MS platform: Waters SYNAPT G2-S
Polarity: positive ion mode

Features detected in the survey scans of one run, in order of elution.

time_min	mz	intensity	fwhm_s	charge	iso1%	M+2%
11.99	760.471	5.7e2	9	-	-	-
11.99	163.078	5.4e2	22	-	-	-
11.99	105.035	5.1e2	11	-	-	-
11.99	459.314	4.0e2	24	-	-	-
12.02	399.255	2.8e3	32	-	-	-
12.02	299.166	9.4e2	7	-	-	-
12.02	577.317	6.8e2	17	-	-	-
12.02	1022.369	4.5e2	29	-	-	-
12.02	644.503	4.4e2	36	-	-	-
12.08	335.130	1.7e3	21	-	-	-
12.08	621.341	1.6e3	21	1	36	-
12.08	421.237	3.8e2	28	-	-	-
12.11	911.578	8.4e2	25	-	-	-
12.11	839.572	6.8e2	9	-	-	-
12.11	643.327	6.4e2	15	-	-	-
12.11	627.330	5.3e2	33	-	-	-
12.11	600.473	5.2e2	17	-	-	-
12.11	585.535	3.9e2	13	-	-	-
12.14	517.702	5.3e3	23	2	45	-
12.14	615.545	5.1e2	15	-	-	-
12.14	272.262	4.9e2	27	-	-	-
12.18	1034.395	5.2e3	27	1	48	10
12.18	399.257	2.7e3	25	-	-	-
12.18	518.702	9.8e2	23	2	47	-
12.18	860.536	7.2e2	13	-	-	-
12.18	425.377	6.6e2	25	-	-	-
12.18	365.142	6.2e2	38	-	-	-
12.18	537.492	5.7e2	40	-	-	-
12.18	453.287	4.8e2	36	-	-	-
12.18	643.320	4.4e2	45	-	-	-
12.18	393.312	3.9e2	36	-	-	-
12.21	296.300	5.5e2	17	-	-	-
12.21	1056.377	5.2e2	17	-	-	-
12.21	893.566	4.6e2	25	-	-	-
12.24	934.567	5.9e2	53	-	-	-
12.24	567.329	4.9e2	17	-	-	-
12.24	304.304	4.8e2	28	-	-	-
12.30	1036.403	7.4e2	21	-	-	-
12.30	583.311	4.5e2	19	-	-	-
12.30	527.391	4.3e2	15	-	-	-
